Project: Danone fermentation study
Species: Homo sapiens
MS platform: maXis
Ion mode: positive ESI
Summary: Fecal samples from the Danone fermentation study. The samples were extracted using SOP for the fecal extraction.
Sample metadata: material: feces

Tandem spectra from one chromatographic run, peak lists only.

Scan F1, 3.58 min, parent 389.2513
mz_values <- c(76.0430, 115.0566, 117.0699, 144.9869, 155.1073, 175.0763, 176.1453, 183.0886, 185.0759, 187.1119, 233.0930, 235.0963, 251.0614, 283.1292, 315.3390, 329.1068, 337.1255, 357.1958, 361.2021, 373.1625, 387.2347, 389.2496)
intensity_values <- c(25, 26, 21, 21, 22, 22, 22, 21, 22, 23, 23, 21, 31, 30, 26, 36, 37, 21, 35, 22, 64, 1000)

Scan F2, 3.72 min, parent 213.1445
mz_values <- c(93.0682, 105.0290, 106.0351, 113.0602, 130.0855, 144.0636, 162.0053, 163.0729, 165.0984, 166.1222, 172.9491, 176.1526, 181.0133, 183.0798, 213.1468)
intensity_values <- c(47, 57, 64, 59, 49, 59, 42, 72, 64, 200, 94, 57, 47, 96, 1000)

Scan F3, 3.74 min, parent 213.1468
mz_values <- c(83.0860, 90.9028, 94.0665, 95.0427, 105.0339, 106.0285, 110.0683, 120.9825, 131.9436, 136.1193, 149.0667, 150.0635, 155.9392, 155.9901, 156.1070, 159.1071, 160.0548, 176.1511, 178.0423, 194.1615, 201.0802, 213.1458)
intensity_values <- c(53, 51, 53, 80, 120, 51, 53, 77, 56, 109, 93, 181, 74, 53, 66, 90, 64, 106, 56, 59, 59, 1000)

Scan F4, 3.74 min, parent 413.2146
mz_values <- c(102.0669, 105.0286, 133.0977, 205.0656, 206.0990, 239.1222, 251.1022, 256.0545, 257.1119, 259.0226, 263.1637, 281.1268, 291.1279, 293.1444, 293.2145, 302.1070, 329.1524, 395.1740, 411.1693, 411.1907, 411.2367, 413.2177)
intensity_values <- c(69, 69, 78, 89, 78, 69, 111, 83, 75, 69, 72, 89, 86, 81, 86, 78, 89, 86, 106, 114, 161, 1000)

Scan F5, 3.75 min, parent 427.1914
mz_values <- c(99.0776, 150.1296, 165.1261, 205.0783, 215.0194, 237.1197, 241.0611, 249.1488, 267.0605, 291.1048, 298.1461, 313.2068, 336.1805, 338.0686, 343.2417, 371.1517, 389.1798, 394.2275, 407.1699, 425.1689, 425.2122, 427.1949)
intensity_values <- c(56, 46, 62, 46, 51, 46, 46, 57, 62, 52, 69, 57, 52, 61, 52, 51, 46, 51, 46, 113, 1000, 779)

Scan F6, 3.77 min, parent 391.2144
mz_values <- c(83.0871, 123.0384, 175.0969, 176.0934, 189.1163, 193.1650, 203.1321, 213.1143, 217.1491, 231.1240, 234.1110, 259.0785, 262.1942, 361.1630, 373.2216, 374.1859, 374.2193, 375.2313, 389.1550, 389.1900, 389.2400, 391.2089)
intensity_values <- c(144, 76, 191, 90, 90, 94, 175, 117, 119, 108, 105, 123, 78, 81, 417, 78, 87, 81, 139, 278, 144, 1000)

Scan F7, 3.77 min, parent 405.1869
mz_values <- c(95.0520, 109.0659, 120.0537, 123.0805, 125.0567, 159.1105, 175.1022, 217.1446, 227.1266, 230.1482, 231.0856, 239.0842, 243.0988, 243.1290, 308.8820, 317.1416, 337.0976, 373.1555, 384.3748, 385.2138, 387.2001, 403.2136)
intensity_values <- c(439, 384, 363, 494, 417, 406, 373, 659, 1000, 417, 428, 417, 483, 538, 351, 549, 406, 363, 450, 626, 714, 516)

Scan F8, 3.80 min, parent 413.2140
mz_values <- c(97.1039, 107.0363, 107.0759, 137.0632, 149.0598, 153.0899, 163.0783, 183.0993, 216.1530, 264.1237, 267.0911, 302.1682, 307.0842, 338.0866, 383.1099, 395.2097, 395.2702, 410.2394, 411.1654, 411.1949, 411.2572, 413.2106)
intensity_values <- c(59, 66, 82, 84, 98, 70, 131, 61, 111, 59, 66, 88, 95, 63, 77, 86, 66, 61, 131, 190, 88, 1000)

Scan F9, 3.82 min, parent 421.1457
mz_values <- c(109.0571, 167.0704, 180.9938, 186.1055, 228.1098, 229.1049, 237.1168, 265.1111, 271.1757, 293.2081, 296.1080, 339.1927, 349.0634, 351.2519, 363.1782, 365.0748, 368.1399, 380.6547, 385.8297, 403.2737, 419.2354, 421.1450)
intensity_values <- c(43, 39, 84, 43, 37, 60, 46, 41, 37, 37, 52, 39, 41, 94, 44, 39, 50, 58, 44, 62, 226, 1000)

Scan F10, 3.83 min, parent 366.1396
mz_values <- c(105.0351, 132.0767, 149.0594, 172.0746, 184.0624, 207.1537, 241.0710, 241.1245, 243.0960, 250.1147, 251.1117, 252.1311, 267.1167, 281.1534, 282.8660, 291.9258, 337.1512, 342.2026, 347.0829, 359.6873, 364.2083, 366.1395)
intensity_values <- c(70, 83, 67, 70, 77, 88, 88, 72, 106, 67, 67, 113, 70, 121, 70, 70, 70, 70, 72, 70, 80, 1000)

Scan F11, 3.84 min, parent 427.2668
mz_values <- c(109.0649, 123.0381, 149.0935, 177.1236, 183.1038, 223.1174, 235.1042, 235.1682, 237.7495, 249.1554, 271.1375, 310.1685, 341.2014, 354.2043, 355.1827, 365.0801, 367.1164, 388.2231, 407.0674, 425.2228, 425.2516, 427.2680)
intensity_values <- c(30, 27, 32, 32, 27, 36, 30, 31, 33, 48, 30, 28, 31, 29, 46, 31, 40, 34, 34, 96, 68, 1000)

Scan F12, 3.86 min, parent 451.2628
mz_values <- c(149.0578, 162.1303, 171.0762, 179.0045, 190.0725, 204.0608, 208.0794, 221.1560, 226.1768, 250.0674, 261.0729, 261.1028, 276.1236, 293.0809, 331.1254, 335.1907, 347.1584, 393.2399, 449.1626, 449.2186, 449.2470, 451.2652)
intensity_values <- c(177, 90, 93, 130, 87, 103, 90, 100, 117, 100, 100, 117, 103, 100, 90, 203, 107, 130, 193, 287, 403, 1000)

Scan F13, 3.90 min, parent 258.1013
mz_values <- c(105.0342, 109.1011, 116.8822, 120.9864, 124.0926, 125.0947, 135.1187, 163.0758, 164.0811, 169.0550, 178.9923, 189.0481, 197.0152, 201.0005, 214.0866, 215.0252, 217.0579, 218.8040, 239.1215, 239.1688, 244.2127, 258.1012)
intensity_values <- c(450, 86, 155, 83, 76, 101, 79, 241, 94, 79, 90, 90, 144, 119, 97, 101, 94, 108, 97, 94, 115, 1000)

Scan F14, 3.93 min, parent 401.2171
mz_values <- c(83.0806, 95.0527, 111.0758, 123.0806, 141.0292, 151.1154, 163.0766, 189.1135, 209.1430, 219.0553, 223.0866, 227.1270, 243.0816, 261.1292, 261.1494, 271.0811, 316.1113, 371.1091, 383.2059, 399.1377, 399.2002, 399.3022)
intensity_values <- c(519, 611, 556, 519, 519, 630, 759, 704, 685, 574, 556, 1000, 537, 648, 593, 537, 648, 574, 797, 797, 944, 704)

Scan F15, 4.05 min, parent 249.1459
mz_values <- c(84.0748, 95.0826, 119.0197, 119.0845, 143.0001, 163.1122, 165.0879, 177.0253, 186.1614, 188.1456, 205.0419, 205.1012, 207.0545, 213.0341, 215.0272, 221.0640, 224.0994, 229.0907, 231.1587, 240.1023, 247.0841, 249.1436)
intensity_values <- c(51, 37, 56, 37, 39, 67, 58, 36, 56, 45, 32, 54, 37, 56, 110, 56, 60, 101, 37, 79, 32, 1000)

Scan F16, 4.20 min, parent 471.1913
mz_values <- c(93.0716, 99.0424, 135.1201, 156.1066, 181.0507, 189.0424, 202.0654, 227.0606, 243.2916, 245.0687, 261.1176, 263.0813, 283.0796, 284.1158, 301.0953, 319.1039, 331.1281, 334.1008, 363.1473, 413.1918, 468.2400, 471.1914)
intensity_values <- c(81, 114, 138, 89, 95, 117, 78, 313, 78, 665, 83, 699, 121, 93, 579, 244, 100, 83, 83, 85, 95, 1000)

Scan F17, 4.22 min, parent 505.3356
mz_values <- c(97.0669, 120.0826, 125.0934, 137.0984, 227.1283, 245.1359, 255.1142, 262.8829, 263.0935, 265.1698, 267.1574, 302.9454, 325.1089, 331.1573, 438.9946, 439.0881, 441.1757, 447.2549, 470.2666, 490.2802, 503.2977, 505.3330)
intensity_values <- c(43, 41, 41, 52, 124, 64, 38, 45, 62, 45, 54, 42, 38, 40, 40, 38, 47, 52, 42, 42, 181, 1000)

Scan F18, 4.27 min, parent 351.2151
mz_values <- c(123.0839, 133.0961, 139.1083, 157.0969, 164.9303, 165.1251, 189.0923, 201.1249, 229.1066, 237.1152, 239.0027, 251.1242, 256.9826, 263.0826, 266.1228, 278.2388, 310.2239, 327.0116, 349.1403, 349.1712, 349.2032, 351.2135)
intensity_values <- c(33, 33, 30, 27, 27, 25, 26, 27, 35, 26, 28, 63, 25, 31, 35, 25, 30, 31, 27, 40, 163, 1000)

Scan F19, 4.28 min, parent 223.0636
mz_values <- c(107.0865, 143.9971, 160.9295, 163.0000, 166.0761, 173.1363, 175.9761, 183.0905, 191.0020, 192.0784, 193.1210, 194.9937, 199.0288, 205.1240, 207.0345, 207.0951, 207.1405, 210.0164, 211.0916, 215.1062, 223.0654)
intensity_values <- c(338, 455, 286, 364, 624, 325, 299, 403, 1000, 571, 260, 286, 312, 260, 532, 247, 312, 221, 390, 390, 792)

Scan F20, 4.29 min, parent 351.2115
mz_values <- c(93.0681, 105.0380, 123.0403, 135.0349, 158.0726, 179.1077, 186.1148, 191.1468, 199.0757, 206.1464, 207.1387, 223.1352, 228.1447, 233.1114, 265.9247, 288.1334, 294.1681, 301.9523, 326.1863, 329.0533, 349.1986, 351.2130)
intensity_values <- c(42, 42, 47, 49, 57, 47, 68, 66, 47, 49, 68, 55, 57, 45, 59, 59, 45, 45, 47, 72, 278, 1000)

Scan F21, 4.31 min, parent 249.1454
mz_values <- c(126.9709, 179.0622, 181.0514, 195.1123, 215.0246, 221.0387, 235.0472, 249.1431)
intensity_values <- c(61, 68, 65, 47, 42, 58, 58, 1000)

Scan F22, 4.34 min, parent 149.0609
mz_values <- c(77.0414, 105.0335, 130.0336, 132.0076, 135.1043, 149.0585)
intensity_values <- c(25, 148, 20, 33, 56, 1000)

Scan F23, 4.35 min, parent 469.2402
mz_values <- c(95.0483, 123.0387, 179.1138, 227.1248, 231.0589, 243.1523, 260.0987, 261.1089, 273.1676, 281.0463, 282.1426, 284.1133, 337.1017, 358.1664, 421.3394, 445.1483, 453.2440, 466.3109, 467.1749, 467.2446, 467.2939, 469.2397)
intensity_values <- c(136, 103, 109, 129, 113, 113, 113, 132, 106, 109, 106, 116, 252, 106, 122, 162, 219, 129, 126, 344, 202, 1000)

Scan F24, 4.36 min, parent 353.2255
mz_values <- c(93.0699, 105.0311, 153.0432, 158.0653, 160.0867, 187.0744, 191.1451, 193.0849, 222.1901, 245.0069, 249.0550, 261.1584, 266.0867, 292.1805, 293.1694, 313.2079, 318.1196, 333.2289, 346.9002, 351.1531, 351.2141, 353.2283)
intensity_values <- c(55, 42, 82, 63, 42, 42, 67, 42, 42, 44, 61, 48, 61, 50, 61, 48, 44, 44, 46, 59, 1000, 645)

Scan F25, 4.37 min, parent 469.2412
mz_values <- c(99.0782, 137.0884, 151.1100, 170.1082, 199.1021, 213.1670, 229.0734, 229.1468, 231.1185, 245.0824, 297.1695, 337.1047, 359.2466, 373.2745, 387.2244, 407.0745, 407.2530, 441.1422, 466.2417, 467.1726, 467.2317, 469.2397)
intensity_values <- c(77, 95, 79, 95, 79, 82, 79, 85, 74, 90, 85, 77, 85, 85, 87, 101, 95, 77, 85, 79, 265, 1000)

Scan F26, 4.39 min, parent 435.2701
mz_values <- c(121.1064, 153.0931, 171.1030, 173.0784, 192.1649, 199.0279, 216.1479, 255.2215, 273.1974, 307.1278, 323.1889, 326.1010, 339.2232, 355.2484, 383.9708, 389.2755, 394.1693, 402.1763, 417.2699, 433.2156, 433.2623, 435.2717)
intensity_values <- c(53, 76, 74, 84, 57, 51, 55, 57, 68, 55, 76, 51, 74, 55, 57, 53, 72, 65, 63, 302, 323, 1000)

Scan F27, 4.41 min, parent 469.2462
mz_values <- c(97.0645, 99.0419, 109.0629, 112.0887, 125.0957, 195.0876, 195.1417, 217.0717, 227.0955, 261.1075, 275.2011, 281.1563, 335.1511, 353.4027, 369.1298, 415.2745, 437.1666, 451.2208, 463.2571, 466.2439, 467.2542, 469.2419)
intensity_values <- c(60, 58, 58, 62, 108, 58, 62, 67, 85, 83, 64, 60, 73, 73, 73, 60, 62, 62, 85, 116, 193, 1000)

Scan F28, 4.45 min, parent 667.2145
mz_values <- c(333.2012, 337.0655, 337.1026, 337.1860, 338.1074, 349.1743, 353.0980, 353.2213, 354.1057, 355.1109, 560.1064, 653.7932, 665.3514)
intensity_values <- c(45, 48, 411, 44, 70, 58, 1000, 61, 189, 44, 46, 44, 62)

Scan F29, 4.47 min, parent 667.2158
mz_values <- c(105.0771, 147.0150, 192.0688, 195.1435, 197.0132, 233.1215, 337.1027, 338.0939, 351.2304, 352.8507, 353.0976, 354.0996, 375.3032, 381.1801, 389.1601, 391.1631, 408.2256, 515.3143, 606.3742, 664.3669, 665.3612, 665.4024)
intensity_values <- c(78, 50, 50, 50, 52, 104, 315, 50, 58, 67, 1000, 137, 50, 72, 52, 56, 61, 78, 59, 58, 70, 102)

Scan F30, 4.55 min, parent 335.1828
mz_values <- c(81.0669, 105.0339, 123.1229, 141.1238, 150.0644, 176.1422, 177.0198, 181.1227, 195.1075, 197.0114, 211.1035, 217.0841, 239.0987, 277.1483, 279.2250, 293.1371, 311.0653, 317.1814, 332.3286, 333.1622, 333.2066, 335.1851)
intensity_values <- c(25, 74, 43, 26, 119, 32, 28, 27, 49, 53, 41, 24, 31, 41, 48, 35, 31, 26, 28, 73, 28, 1000)

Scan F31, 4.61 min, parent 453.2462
mz_values <- c(125.0637, 139.0580, 157.0555, 167.0960, 176.0542, 191.1264, 194.0623, 209.1219, 227.1328, 239.1335, 277.1695, 322.2617, 339.9012, 382.6874, 385.0579, 399.3163, 409.2213, 411.2203, 414.3050, 415.2959, 451.2636, 453.2473)
intensity_values <- c(30, 29, 31, 25, 25, 29, 33, 26, 82, 33, 26, 26, 26, 30, 28, 44, 25, 26, 60, 29, 103, 1000)

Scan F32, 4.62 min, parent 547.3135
mz_values <- c(95.0511, 111.0784, 189.1109, 199.0924, 227.1257, 245.1440, 261.1112, 277.1761, 321.2115, 337.1042, 338.1089, 341.1965, 359.2116, 360.1932, 369.1874, 373.2177, 383.2000, 451.0316, 529.3041, 530.3086, 545.2978, 545.3445)
intensity_values <- c(95, 178, 164, 88, 176, 95, 78, 152, 98, 1000, 152, 90, 200, 88, 125, 100, 76, 115, 303, 81, 115, 108)

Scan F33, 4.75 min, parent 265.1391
mz_values <- c(99.0430, 120.0448, 126.0506, 128.1192, 152.1116, 197.0183, 215.0216, 222.2437, 222.9304, 225.0028, 238.1764, 247.1268, 263.1171, 265.1427)
intensity_values <- c(78, 49, 49, 63, 51, 56, 54, 39, 49, 73, 46, 39, 71, 1000)

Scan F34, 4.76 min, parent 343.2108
mz_values <- c(99.0811, 105.0296, 105.0682, 106.0388, 163.0460, 163.0745, 164.0766, 169.0844, 175.0759, 192.0402, 232.0514, 279.1944, 284.2633, 285.1442, 287.0727, 289.1780, 307.2425, 343.2094)
intensity_values <- c(84, 117, 48, 51, 59, 1000, 79, 43, 40, 132, 48, 45, 42, 43, 40, 58, 53, 109)

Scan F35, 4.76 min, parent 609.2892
mz_values <- c(125.0939, 204.0316, 223.1372, 337.1026, 337.1999, 348.1974, 356.1226, 361.0697, 365.1371, 387.1173, 387.2319, 401.2238, 421.1818, 423.4216, 424.9553, 435.2015, 445.2002, 539.2811, 588.3322, 607.2752, 607.3143, 609.2886)
intensity_values <- c(150, 85, 98, 101, 85, 104, 85, 87, 142, 112, 167, 82, 216, 131, 87, 238, 117, 87, 107, 112, 164, 1000)

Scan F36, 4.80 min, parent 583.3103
mz_values <- c(96.9425, 125.0203, 127.0804, 153.0916, 175.0781, 189.1086, 197.1241, 253.1429, 267.1514, 268.1770, 289.1844, 337.1066, 395.2087, 410.2123, 423.2043, 496.2023, 565.3116, 580.3152, 580.3848, 581.2955, 581.3380, 583.3026)
intensity_values <- c(33, 41, 39, 33, 42, 34, 39, 43, 40, 53, 39, 209, 137, 51, 34, 40, 39, 51, 73, 89, 168, 1000)

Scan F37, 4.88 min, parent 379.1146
mz_values <- c(150.0943, 166.0745, 191.8790, 207.1377, 215.1227, 249.1002, 261.1458, 308.8365, 324.8315, 325.1475, 325.2155, 335.0863, 336.1946, 338.8138, 351.9611, 359.2752, 361.0365, 363.2739, 377.1531, 377.1942, 377.2338, 379.1198)
intensity_values <- c(94, 91, 85, 91, 122, 79, 103, 79, 97, 82, 79, 79, 91, 94, 76, 128, 88, 76, 94, 231, 131, 1000)

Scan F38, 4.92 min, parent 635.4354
mz_values <- c(83.0184, 125.0947, 125.1126, 171.1009, 195.1186, 216.0157, 229.1112, 279.1422, 294.1845, 323.1869, 337.0989, 365.1133, 388.2107, 391.2022, 457.3307, 481.0766, 527.2128, 602.3881, 633.2983, 633.3613, 633.4074, 635.4329)
intensity_values <- c(69, 102, 71, 84, 89, 76, 79, 71, 109, 99, 186, 84, 79, 97, 74, 84, 74, 74, 102, 191, 115, 1000)

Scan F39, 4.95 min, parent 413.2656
mz_values <- c(111.0838, 115.0762, 119.0855, 127.1120, 135.0781, 137.1306, 139.0508, 236.1485, 247.0829, 277.1794, 283.9221, 316.2816, 321.2502, 334.1680, 335.1606, 342.1993, 385.1964, 392.2671, 394.2873, 395.8884, 410.7399, 413.2619)
intensity_values <- c(75, 65, 75, 58, 58, 52, 56, 62, 54, 69, 52, 65, 67, 58, 54, 58, 52, 58, 60, 58, 58, 1000)

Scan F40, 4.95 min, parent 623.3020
mz_values <- c(132.1183, 161.1294, 165.0911, 169.0484, 175.1564, 190.1145, 203.1403, 205.1197, 279.2048, 293.2184, 307.1937, 337.1051, 365.1378, 421.2025, 428.3452, 435.2155, 437.2099, 543.2538, 602.8057, 621.3116, 621.4186, 623.3043)
intensity_values <- c(58, 57, 52, 49, 47, 92, 49, 52, 47, 52, 54, 113, 119, 58, 64, 113, 87, 51, 47, 70, 804, 1000)

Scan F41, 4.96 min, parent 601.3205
mz_values <- c(115.0616, 117.0741, 123.0786, 157.1214, 171.1012, 175.1172, 189.1109, 225.1161, 227.1293, 228.1298, 337.1112, 365.1384, 397.2275, 398.2209, 399.2397, 413.2155, 416.2303, 583.3083, 584.3079, 599.3275, 599.3685, 601.3173)
intensity_values <- c(113, 83, 155, 95, 119, 89, 189, 81, 566, 91, 95, 109, 211, 161, 80, 1000, 117, 664, 245, 133, 143, 83)

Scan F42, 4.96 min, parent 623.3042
mz_values <- c(99.0475, 123.0784, 163.1457, 186.0927, 206.9795, 207.0993, 251.1621, 275.1981, 337.1047, 365.8982, 383.2506, 385.2057, 435.1985, 437.2155, 438.2198, 451.2480, 455.2525, 621.2693, 621.3251, 621.3583, 621.4159, 623.3010)
intensity_values <- c(72, 51, 76, 53, 57, 74, 55, 62, 78, 68, 62, 68, 70, 125, 81, 57, 89, 64, 70, 85, 701, 1000)

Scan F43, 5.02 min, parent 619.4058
mz_values <- c(123.1181, 153.0833, 171.1073, 179.1703, 183.0784, 189.1152, 199.0013, 261.1535, 315.0889, 337.1085, 338.0960, 366.1553, 410.1000, 411.2264, 431.3268, 445.9486, 521.2722, 599.3062, 616.4170, 617.3389, 617.3750, 619.4008)
intensity_values <- c(81, 105, 84, 90, 90, 189, 84, 108, 105, 198, 162, 90, 96, 105, 99, 87, 96, 93, 84, 333, 276, 1000)

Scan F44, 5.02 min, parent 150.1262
mz_values <- c(105.0340, 120.0817, 134.0998, 135.1059, 136.1034, 146.0262, 150.1275)
intensity_values <- c(142, 20, 26, 111, 21, 18, 1000)

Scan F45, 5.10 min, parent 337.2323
mz_values <- c(119.0811, 149.0840, 176.9933, 229.0971, 267.1734, 276.0981, 277.1547, 279.2030, 319.1997, 325.1687, 327.1972, 335.1808, 335.2160, 337.2340)
intensity_values <- c(36, 45, 36, 43, 38, 36, 34, 34, 52, 38, 35, 137, 430, 1000)

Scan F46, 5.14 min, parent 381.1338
mz_values <- c(126.0581, 145.1016, 154.9402, 189.1721, 191.1448, 192.0065, 197.1162, 207.1767, 209.0626, 245.0710, 250.1041, 289.9640, 290.8734, 293.2218, 299.2365, 303.1644, 331.2010, 356.1938, 361.2311, 363.2606, 379.2123, 381.1319)
intensity_values <- c(122, 73, 67, 116, 91, 73, 70, 91, 88, 70, 73, 73, 79, 104, 88, 70, 70, 88, 128, 73, 140, 1000)

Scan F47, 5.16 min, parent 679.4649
mz_values <- c(337.1041, 338.1080, 363.1766, 365.1357, 365.2245, 366.1364, 367.1473, 477.1953, 676.4265, 677.4282, 679.4613)
intensity_values <- c(340, 71, 48, 737, 51, 107, 33, 35, 42, 45, 1000)

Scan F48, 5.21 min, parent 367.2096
mz_values <- c(365.1356, 365.2280, 367.2071)
intensity_values <- c(1000, 148, 215)

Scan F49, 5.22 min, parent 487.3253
mz_values <- c(86.0941, 142.9465, 143.0872, 147.0442, 149.0578, 161.0816, 163.0777, 169.0552, 185.1375, 197.1124, 227.0872, 245.2323, 255.1131, 282.1646, 384.2253, 388.2081, 405.2363, 427.1666, 469.2666, 484.2854, 485.2801, 487.3264)
intensity_values <- c(62, 56, 54, 49, 71, 49, 49, 52, 65, 62, 84, 54, 73, 58, 60, 54, 86, 60, 75, 73, 101, 1000)

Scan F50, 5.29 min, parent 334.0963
mz_values <- c(105.0334, 149.0594, 150.0631, 215.0237, 334.0967)
intensity_values <- c(170, 1000, 117, 45, 240)

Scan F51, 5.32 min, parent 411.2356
mz_values <- c(83.0499, 107.0867, 149.0599, 157.1096, 157.1848, 189.1216, 193.0640, 211.0924, 235.1720, 237.1481, 249.1061, 258.1364, 267.1200, 284.1611, 284.2906, 354.2135, 393.2088, 393.3557, 394.3185, 409.2174, 409.2491, 411.2344)
intensity_values <- c(52, 65, 104, 50, 86, 57, 43, 106, 43, 47, 45, 56, 57, 50, 63, 50, 66, 73, 45, 52, 65, 1000)

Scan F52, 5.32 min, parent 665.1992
mz_values <- c(149.0574, 249.9403, 337.0224, 337.1062, 338.1095, 339.2458, 347.2176, 349.1961, 351.0830, 351.1133, 351.2273, 353.0784, 355.2220, 373.2239, 662.3323)
intensity_values <- c(79, 43, 46, 1000, 221, 47, 79, 89, 89, 63, 50, 396, 52, 198, 49)

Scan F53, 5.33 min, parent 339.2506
mz_values <- c(337.1044, 339.2505)
intensity_values <- c(1000, 171)

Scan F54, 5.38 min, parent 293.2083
mz_values <- c(107.0468, 107.0902, 139.1100, 149.0574, 163.1190, 167.0639, 177.1268, 197.0187, 210.0739, 211.1505, 215.0388, 224.1512, 225.0197, 235.0971, 238.8912, 245.1886, 265.1338, 269.1460, 275.2096, 276.2028, 291.1878, 293.2066)
intensity_values <- c(86, 98, 73, 92, 70, 67, 89, 67, 138, 110, 73, 70, 86, 125, 98, 73, 183, 101, 86, 95, 101, 1000)

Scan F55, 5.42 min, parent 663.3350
mz_values <- c(163.1068, 163.1919, 178.9841, 189.0546, 189.1112, 226.9653, 227.1276, 233.0821, 249.1023, 337.1024, 338.1075, 346.2586, 347.1811, 349.1949, 351.1186, 353.0833, 382.2284, 544.2762, 601.2150, 661.3419, 661.4121, 663.3381)
intensity_values <- c(51, 44, 56, 46, 59, 61, 46, 84, 75, 1000, 66, 51, 46, 75, 74, 92, 51, 49, 64, 66, 49, 741)

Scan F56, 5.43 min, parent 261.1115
mz_values <- c(147.1172, 158.0766, 164.9330, 201.1221, 257.1172, 261.1109)
intensity_values <- c(72, 46, 155, 63, 51, 1000)

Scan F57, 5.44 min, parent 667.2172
mz_values <- c(337.1039, 337.2337, 338.1050, 338.2401, 339.2547, 353.0999, 373.2276, 664.3438, 665.3540)
intensity_values <- c(1000, 100, 233, 51, 41, 114, 67, 85, 53)

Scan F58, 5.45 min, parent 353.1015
mz_values <- c(111.0781, 115.0310, 123.1031, 125.0491, 125.0957, 149.1256, 163.1503, 169.0944, 173.0669, 211.1289, 215.0236, 233.0757, 234.0837, 275.2288, 291.2069, 293.1287, 293.2105, 306.2039, 319.1415, 333.1622, 351.2109, 351.2793)
intensity_values <- c(86, 82, 89, 144, 86, 82, 103, 107, 82, 76, 76, 1000, 423, 76, 131, 72, 86, 86, 107, 103, 210, 148)

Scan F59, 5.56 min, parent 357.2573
mz_values <- c(97.0645, 141.0903, 159.1202, 163.0701, 169.0741, 173.1186, 189.0424, 191.1812, 200.1096, 221.1517, 226.9008, 269.0642, 285.1053, 290.9810, 305.2879, 319.1996, 328.9848, 335.2119, 339.2513, 355.1443, 355.2915, 357.2603)
intensity_values <- c(41, 48, 41, 43, 39, 39, 56, 36, 36, 50, 38, 57, 70, 38, 48, 45, 38, 36, 61, 39, 47, 1000)

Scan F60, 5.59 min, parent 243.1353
mz_values <- c(85.1020, 99.1204, 126.0971, 130.9845, 143.1126, 147.1147, 175.0257, 189.1106, 207.1402, 224.1341, 225.1854, 243.1342)
intensity_values <- c(80, 85, 107, 76, 156, 98, 89, 138, 120, 71, 161, 1000)

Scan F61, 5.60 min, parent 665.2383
mz_values <- c(132.0493, 202.0770, 209.1387, 253.0986, 303.1604, 330.2041, 336.3023, 336.7169, 337.1038, 338.1104, 339.1266, 351.1189, 352.1269, 353.1274, 365.1317, 368.1695, 371.2066, 483.2495, 489.2771, 503.1832, 663.4066, 665.2365)
intensity_values <- c(47, 48, 50, 48, 47, 81, 53, 50, 1000, 164, 60, 997, 143, 74, 72, 52, 48, 48, 53, 50, 47, 50)

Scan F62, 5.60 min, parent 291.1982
mz_values <- c(85.0632, 99.1206, 118.9208, 135.0759, 149.0508, 151.1127, 174.9854, 194.0844, 202.0949, 213.0378, 230.1269, 234.0759, 245.1132, 261.1258, 272.1690, 273.1946, 275.1763, 289.1268, 291.1944)
intensity_values <- c(69, 117, 57, 53, 53, 39, 62, 78, 112, 37, 64, 48, 41, 50, 76, 87, 64, 57, 1000)

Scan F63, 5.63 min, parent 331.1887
mz_values <- c(82.0334, 98.9828, 113.1310, 135.8433, 149.0590, 155.1134, 155.1388, 161.0521, 163.0787, 197.1849, 208.1721, 213.1506, 219.1963, 239.2434, 276.9521, 290.2153, 297.2412, 307.8910, 323.1491, 329.1651, 329.2465, 331.1875)
intensity_values <- c(41, 50, 41, 62, 600, 42, 35, 36, 45, 39, 44, 39, 41, 42, 48, 38, 33, 33, 38, 82, 45, 1000)
